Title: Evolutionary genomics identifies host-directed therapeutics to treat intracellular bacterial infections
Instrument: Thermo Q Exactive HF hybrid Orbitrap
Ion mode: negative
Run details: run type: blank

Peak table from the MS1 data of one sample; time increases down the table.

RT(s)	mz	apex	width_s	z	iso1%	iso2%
235	221.9029	8.2e4	37	-	-	-
235	303.0075	5.7e4	22	-	-	-
235	335.0141	5.2e4	8	-	-	-
235	343.0018	4.9e4	23	-	-	-
235	190.9936	4.9e4	31	-	-	-
236	144.9234	6.6e5	103	-	-	-
236	140.9861	3.0e5	10	-	-	-
236	121.0443	2.9e5	19	-	-	-
236	208.9278	1.5e5	21	-	-	-
236	75.0420	8.5e4	20	-	-	-
236	262.9831	8.3e4	17	-	-	-
236	145.9236	8.1e4	71	-	-	-
236	176.9907	6.8e4	16	-	-	-
236	281.8705	5.3e4	16	-	-	-
238	118.0227	1.4e5	21	-	-	-
238	204.0094	5.3e4	16	-	-	-
238	118.0255	1.2e5	19	-	-	-
238	260.9704	5.9e4	13	-	-	-
239	98.9392	4.9e4	57	-	-	-
239	187.0190	6.6e4	22	-	-	-
240	254.9899	5.1e4	39	-	-	-
240	121.0361	6.0e4	19	-	-	-
240	279.8734	5.1e4	14	-	-	-
240	399.0094	4.6e4	10	-	-	-
242	210.9248	5.4e4	17	-	-	-
242	255.8222	5.2e5	50	-	-	-
242	218.9567	1.5e5	17	-	-	-
242	206.9153	1.2e5	17	-	-	-
242	355.0200	9.4e4	82	-	-	-
243	73.0295	7.7e4	13	-	-	-
243	92.9957	1.8e5	35	-	-	-
243	216.9441	8.9e4	23	-	-	-
244	133.0506	4.9e4	14	-	-	-
244	144.9917	5.7e5	39	-	-	-
244	273.0168	1.2e5	51	-	-	-
244	146.9873	7.5e4	24	-	-	-
244	294.9825	4.8e4	4	-	-	-
245	311.1687	7.4e4	9	-	-	-
245	325.1843	6.4e4	9	-	-	-
247	206.9886	5.0e4	35	-	-	-
247	68.9957	3.3e5	31	-	-	-
247	299.9191	5.8e4	17	-	-	-
247	255.0262	5.6e4	26	-	-	-
247	283.0013	5.4e4	55	-	-	-
249	113.0084	8.2e4	7	-	-	-
249	171.0074	4.7e4	57	-	-	-
249	91.0189	1.7e5	2	-	-	-
249	221.0044	5.4e4	54	-	-	-
250	90.9882	2.0e5	6	-	-	-
251	89.0095	9.6e4	6	-	-	-
251	112.9882	7.1e4	3	-	-	-
251	140.9861	3.0e5	10	-	-	-
253	188.9979	7.8e4	111	-	-	-
255	140.9861	3.7e5	12	-	-	-
256	112.9646	5.7e4	5	-	-	-
257	90.9881	2.0e5	7	-	-	-
258	89.0401	6.3e4	8	-	-	-
258	112.9894	6.3e4	4	-	-	-
261	122.9757	2.4e5	69	-	-	-
261	127.0012	2.0e5	43	-	-	-
261	103.0037	2.0e5	23	-	-	-
261	113.0075	6.0e4	9	-	-	-
262	78.9189	6.3e4	13	-	-	-
262	231.8104	5.7e4	11	-	-	-
262	206.7890	1.1e5	10	-	-	-
262	204.7914	6.1e4	10	-	-	-
262	208.7864	5.1e4	10	-	-	-
263	233.8083	7.4e4	9	-	-	-
263	126.8809	6.0e4	16	-	-	-
263	176.0654	5.8e4	12	-	-	-
263	80.9168	7.9e4	10	-	-	-
263	176.8173	5.7e4	8	-	-	-
263	178.8152	9.0e4	10	-	-	-
263	232.1069	6.3e4	8	-	-	-
265	112.9893	5.5e4	5	-	-	-
266	112.9644	5.0e4	3	-	-	-
267	126.8809	5.7e4	2	-	-	-
267	447.1346	9.4e4	3	-	-	-
269	126.8808	5.5e4	3	-	-	-
270	140.9860	2.3e5	2	-	-	-
273	141.0168	4.8e4	31	-	-	-
274	112.9626	5.0e4	7	-	-	-
275	94.9950	4.0e5	11	-	-	-
276	116.9285	3.7e5	28	-	-	-
276	91.0003	7.8e4	6	-	-	-
276	126.8809	8.0e4	7	-	-	-
277	528.2735	1.2e5	12	1	31	-
277	192.9286	1.2e5	78	-	-	-
277	241.8990	7.6e4	32	-	-	-
278	68.9957	2.0e5	13	-	-	-
279	216.8769	1.7e5	60	-	-	-
279	506.2890	5.7e4	14	-	-	-
279	387.2867	9.0e4	11	1	29	-
281	91.0051	1.5e5	1	-	-	-
281	112.9883	5.4e4	3	-	-	-
281	127.0764	2.6e5	13	1	9	-
281	90.9870	1.7e5	6	-	-	-
281	200.0023	8.6e4	7	-	-	-
282	126.8809	7.6e4	2	-	-	-
282	145.9416	6.1e4	51	-	-	-
284	172.0696	1.9e5	13	-	-	-
284	214.8800	5.4e5	60	-	-	-
284	94.9950	4.4e5	8	-	-	-
284	136.0885	2.3e5	12	1	10	-
284	188.9331	1.8e5	117	-	-	-
284	270.9912	1.2e5	12	-	-	-
284	260.9623	6.3e4	13	-	-	-
284	467.2798	5.6e4	2	-	-	-
284	285.9086	6.2e4	100	-	-	-
285	168.8869	4.6e4	44	-	-	-
286	94.9950	4.4e5	4	-	-	-
286	116.9285	4.1e5	8	-	-	-
286	191.9321	9.9e4	46	-	-	-
287	140.9860	2.5e5	19	-	-	-
288	91.0192	2.2e5	3	-	-	-
288	91.0003	7.2e4	5	-	-	-
289	169.0336	5.7e4	11	-	-	-
290	189.9315	1.4e5	83	-	-	-
291	140.9860	2.2e5	1	-	-	-
292	144.9432	9.3e4	87	-	-	-
292	94.9950	4.7e5	3	-	-	-
293	68.9957	1.8e5	20	-	-	-
293	207.9186	2.4e5	62	-	-	-
293	224.9088	5.3e4	45	-	-	-
293	116.9285	4.0e5	5	-	-	-
294	336.8588	1.8e5	66	-	-	-
294	163.9287	5.2e4	51	-	-	-
294	112.9635	5.2e4	6	-	-	-
294	109.0106	4.9e4	2	-	-	-
296	126.8809	1.2e5	4	-	-	-
296	140.9860	2.3e5	5	-	-	-
297	112.9633	5.1e4	7	-	-	-
298	94.9950	4.9e5	2	-	-	-
298	140.9860	2.4e5	3	-	-	-
300	94.9950	4.5e5	2	-	-	-
300	87.9253	9.1e4	77	-	-	-
301	116.9285	4.1e5	5	-	-	-
301	102.9487	2.5e5	135	-	-	-
301	239.9031	4.8e4	64	-	-	-
301	103.9202	4.6e4	23	-	-	-
302	387.2867	1.7e5	3	1	19	-
302	298.8071	1.8e5	61	-	-	-
302	140.9860	2.2e5	6	-	-	-
303	340.8357	8.1e4	96	-	-	-
303	194.9243	5.2e4	41	-	-	-
304	349.8672	5.1e4	36	-	-	-
304	116.9285	4.2e5	2	-	-	-
304	90.9882	2.2e5	3	-	-	-
305	116.9284	3.8e5	1	-	-	-
305	90.9874	2.0e5	1	-	-	-
306	116.9285	4.4e5	13	-	-	-
307	140.9860	2.1e5	7	-	-	-
309	126.8809	1.7e5	14	-	-	-
310	90.9876	2.2e5	11	-	-	-
310	203.1599	8.8e4	5	-	-	-
312	530.2893	9.7e4	3	1	31	-
312	235.9579	9.4e4	9	-	-	-
312	197.8898	1.8e5	101	-	-	-
312	89.0214	7.8e4	8	-	-	-
312	255.0879	7.7e4	10	-	-	-
312	215.9002	4.9e4	9	-	-	-
313	68.9957	1.6e5	34	-	-	-
313	225.9290	5.2e4	7	-	-	-
313	552.2738	4.8e4	3	-	-	-
314	747.5667	6.4e4	3	1	41	-
314	90.0276	5.1e5	11	-	-	-
314	528.2734	3.0e5	3	1	34	-
314	173.9261	1.1e5	136	-	-	-
314	555.2206	1.0e5	8	1	34	-
315	248.0800	5.8e5	9	-	-	-
315	140.9860	2.1e5	4	-	-	-
315	506.2889	1.3e5	3	1	28	-
315	249.0773	6.6e4	11	-	-	-
316	91.0201	2.1e5	1	-	-	-
316	497.1676	4.1e5	9	-	-	-
316	248.5817	1.7e5	9	2	18	-
318	94.9950	3.2e5	44	-	-	-
318	498.1707	1.3e5	8	-	-	-
318	575.3967	8.5e4	5	-	-	-
318	563.3618	1.4e5	5	1	38	41
318	574.3940	4.4e5	5	-	-	-
318	572.3843	1.2e5	4	-	-	-
318	719.3213	7.3e4	4	-	-	-
318	590.3811	6.1e4	6	-	-	-
319	483.1518	8.0e4	9	-	-	-
319	478.2576	5.9e4	3	-	-	-
321	260.0710	2.2e5	7	1	12	-
321	241.0722	1.3e5	8	-	-	-
321	91.0202	1.8e5	4	-	-	-
321	140.9860	2.2e5	6	-	-	-
322	205.8397	1.4e5	6	-	-	-
322	116.9285	4.4e5	5	-	-	-
322	207.8367	1.2e5	6	-	-	-
323	230.8820	6.0e4	14	-	-	-
323	292.0609	1.2e5	14	-	-	-
323	330.8071	6.5e4	72	-	-	-
323	240.9109	2.8e5	54	-	-	-
323	140.9860	2.3e5	2	-	-	-
323	386.8413	2.3e5	111	-	-	-
323	621.3755	6.6e4	4	1	35	-
323	378.8099	6.1e4	31	-	-	-
325	126.8809	2.2e5	10	-	-	-
326	264.9473	5.9e4	12	-	-	-
327	119.0349	6.5e4	33	-	-	-
328	485.3380	3.3e5	5	1	24	-
328	126.8809	2.2e5	3	-	-	-
328	563.3619	1.8e5	2	1	30	32
328	170.9968	7.4e4	5	-	-	-
328	590.3808	7.1e4	3	-	-	-
328	229.9371	6.1e4	6	-	-	-
328	572.3847	1.3e5	2	-	-	-
328	719.3209	6.6e4	2	1	31	-
328	63.7109	4.6e4	2	-	-	-
331	116.9285	4.8e5	5	-	-	-
331	209.8337	7.0e4	3	-	-	-
331	197.8079	5.7e5	4	-	-	-
331	195.8108	4.4e5	5	-	-	-
331	199.8050	2.6e5	5	-	-	-
331	207.8367	1.7e5	3	-	-	-
331	205.8396	1.6e5	4	-	-	-
331	201.8020	4.8e4	5	-	-	-
332	621.3755	6.9e4	3	1	33	-
332	255.0879	1.1e5	4	-	-	-
332	162.8026	5.3e4	8	-	-	-
333	511.1830	7.7e4	4	1	32	-
333	249.0773	1.0e5	4	-	-	-
333	267.8480	6.5e4	13	-	-	-
334	519.1492	7.7e4	4	1	35	-
335	555.2206	1.7e5	4	1	31	-
335	129.0193	5.6e4	19	-	-	-
336	541.2051	5.7e4	6	-	-	-
336	116.9285	4.8e5	3	-	-	-
337	326.8300	6.5e4	20	-	-	-
337	241.0722	2.0e5	4	2	30	-
337	483.1518	1.7e5	4	1	28	-
339	160.8064	5.2e4	8	-	-	-
339	91.0004	6.9e4	3	-	-	-
340	116.9285	5.1e5	3	-	-	-
340	126.8809	2.8e5	14	-	-	-
340	92.9200	7.8e4	61	-	-	-
342	113.0074	5.1e4	14	-	-	-
342	68.9957	1.2e5	9	-	-	-
343	126.8809	2.9e5	17	-	-	-
343	128.9595	1.4e5	76	-	-	-
344	485.3381	5.8e5	2	1	27	-
345	160.8794	8.3e4	18	-	-	-
345	199.8868	6.3e4	70	-	-	-
346	142.0559	3.3e5	16	-	-	-
346	221.8424	4.7e4	4	-	-	-
346	143.8650	1.8e5	44	-	-	-
346	287.9864	7.2e4	12	-	-	-
346	357.8805	6.1e4	8	-	-	-
347	255.8222	5.4e5	4	-	-	-
347	257.8192	5.3e5	4	-	-	-
347	116.9285	5.2e5	5	-	-	-
347	191.8550	2.9e5	45	-	-	-
347	141.8679	2.8e5	46	-	-	-
347	259.8162	1.8e5	4	-	-	-
347	260.0710	1.7e5	5	1	12	-
347	317.8303	1.4e5	31	1	11	-
347	297.8692	9.2e4	3	-	-	-
347	299.8661	9.0e4	4	-	-	-
347	265.8509	8.4e4	61	-	-	-
347	219.8454	6.9e4	10	-	-	-
347	261.8923	6.7e4	6	-	-	-
347	238.8583	6.2e4	45	-	-	-
347	359.8775	5.2e4	9	-	-	-
347	256.8222	4.7e4	3	-	-	-
347	197.8079	4.2e5	3	-	-	-
347	195.8108	3.7e5	3	-	-	-
347	199.8050	1.9e5	4	-	-	-
347	185.8656	1.7e5	53	-	-	-
347	207.8367	6.5e4	5	-	-	-
347	205.8397	7.4e4	5	-	-	-
348	140.9860	1.7e5	2	-	-	-
348	190.8585	5.0e4	31	-	-	-
349	160.8038	8.0e4	4	-	-	-
351	119.0169	5.5e4	47	-	-	-
352	162.8787	6.6e4	3	-	-	-
352	91.0196	2.0e5	2	-	-	-
353	160.8043	8.8e4	5	-	-	-
353	162.8006	8.1e4	5	-	-	-
353	276.0659	1.2e5	9	-	-	-
353	116.9285	5.2e5	5	-	-	-
353	140.9860	2.1e5	4	-	-	-
353	828.5634	7.5e4	3	1	50	-
353	160.8814	5.8e4	1	-	-	-
356	142.9817	4.9e4	10	-	-	-
357	116.9285	5.2e5	7	-	-	-
357	97.9997	4.0e5	5	-	-	-
357	94.9808	2.8e5	5	-	-	-
357	173.0455	1.3e5	8	-	-	-
358	160.8790	8.4e4	8	-	-	-
358	160.8063	7.8e4	2	-	-	-
359	119.0541	6.3e5	5	-	-	-
360	160.8341	5.3e4	10	-	-	-
362	126.8809	2.8e5	4	-	-	-
362	321.9037	5.9e4	33	-	-	-
362	235.0758	5.5e4	5	-	-	-
363	262.0867	2.8e5	6	-	-	-
363	140.9860	2.2e5	10	-	-	-
363	341.8357	4.8e4	29	-	-	-
364	116.9285	5.1e5	2	-	-	-
364	180.9730	6.4e4	5	-	-	-
364	160.8492	5.1e4	12	-	-	-
365	160.8064	9.6e4	3	-	-	-
366	142.9816	4.7e4	2	-	-	-
366	376.8125	1.4e5	103	-	-	-
366	160.8038	1.1e5	7	-	-	-
366	162.8001	1.0e5	3	-	-	-
366	112.9631	5.1e4	8	-	-	-
366	339.8382	1.0e5	60	-	-	-
367	140.9860	2.2e5	3	-	-	-
367	160.8812	9.5e4	6	-	-	-
367	213.8797	7.9e4	22	-	-	-
368	91.0051	1.8e5	4	-	-	-
368	265.0500	6.3e4	10	-	-	-
368	246.9238	5.3e4	12	-	-	-
368	158.8467	4.4e5	39	-	-	-
368	126.8809	3.0e5	6	-	-	-
369	166.8331	2.3e5	33	-	-	-
369	315.8333	2.2e5	32	1	17	-
369	161.8424	1.8e5	33	-	-	-
369	90.9885	1.8e5	1	-	-	-
369	165.0224	2.5e5	79	-	-	-
369	91.0200	2.1e5	1	-	-	-
370	244.9268	7.6e4	13	-	-	-
370	91.0199	2.2e5	2	-	-	-
370	90.9886	1.4e5	3	-	-	-
371	116.9285	5.4e5	4	-	-	-
372	188.8615	8.5e4	44	-	-	-
372	165.8365	5.3e4	35	-	-	-
372	91.0190	2.0e5	3	-	-	-
372	112.9872	4.8e4	2	-	-	-
372	140.9860	2.4e5	7	-	-	-
372	192.0604	1.0e5	3	-	-	-
373	90.9994	5.9e4	2	-	-	-
373	184.0807	7.2e4	3	-	-	-
373	89.0245	6.2e5	2	-	-	-
373	160.8350	5.5e4	8	-	-	-
374	160.8803	7.8e4	2	-	-	-
374	162.8777	6.9e4	2	-	-	-
374	140.9860	2.1e5	3	-	-	-
374	91.0196	2.0e5	3	-	-	-
374	91.0003	7.6e4	7	-	-	-
376	170.9968	3.0e5	5	-	-	-
376	131.9914	2.4e5	2	-	-	-
376	82.9720	8.9e4	3	-	-	-
376	124.9839	8.6e4	3	-	-	-
376	107.9938	5.8e4	2	-	-	-
376	94.0177	4.8e4	3	-	-	-
377	225.0195	4.3e5	3	-	-	-
377	227.0166	4.1e5	3	-	-	-
377	252.0385	3.8e5	3	-	-	-
377	129.9943	3.5e5	3	-	-	-
377	254.0356	2.6e5	3	-	-	-
377	80.9749	2.6e5	3	-	-	-
377	157.0134	2.6e5	3	-	-	-
377	279.0574	1.7e5	3	-	-	-
377	229.0137	1.5e5	3	-	-	-
377	235.0482	9.2e4	2	-	-	-
377	159.0106	8.6e4	2	-	-	-
377	184.0323	8.5e4	3	-	-	-
377	97.9650	7.4e4	3	-	-	-
377	172.9579	7.0e4	5	-	-	-
377	208.9346	6.7e4	24	-	-	-
377	237.0453	5.9e4	2	-	-	-
377	281.0544	5.8e4	3	-	-	-
377	150.0520	5.3e4	2	-	-	-
377	245.0772	5.3e4	2	-	-	-
377	129.9757	5.2e4	39	-	-	-
377	140.0232	4.9e4	2	-	-	-
377	235.0294	4.9e4	2	-	-	-
377	146.9659	1.8e5	61	-	-	-
377	456.2006	6.3e4	6	-	-	-
378	160.8815	5.6e4	1	-	-	-
378	162.8789	5.4e4	2	-	-	-
378	116.9285	5.1e5	3	-	-	-
379	160.8341	5.2e4	3	-	-	-
380	94.9251	1.0e5	22	-	-	-
381	140.9860	2.3e5	8	-	-	-
381	160.8790	1.4e5	6	-	-	-
381	162.8765	1.4e5	8	-	-	-
381	233.1132	7.0e4	6	-	-	-
382	130.9573	6.6e4	20	-	-	-
382	136.9097	2.3e5	110	-	-	-
382	339.8383	8.9e4	13	-	-	-
382	113.0083	4.8e4	5	-	-	-
382	188.8616	1.0e5	18	-	-	-
382	142.9816	5.3e4	2	-	-	-
384	162.8025	1.2e5	4	-	-	-
384	216.8768	8.8e4	17	-	-	-
385	160.8053	1.6e5	5	-	-	-
385	205.0288	4.8e4	5	-	-	-
385	187.8152	4.6e4	7	-	-	-
386	160.8344	7.6e4	9	-	-	-
386	327.8593	4.8e4	18	-	-	-
386	143.8650	2.0e5	18	-	-	-
386	258.9158	1.8e5	76	-	-	-
386	325.8622	1.2e5	19	-	-	-
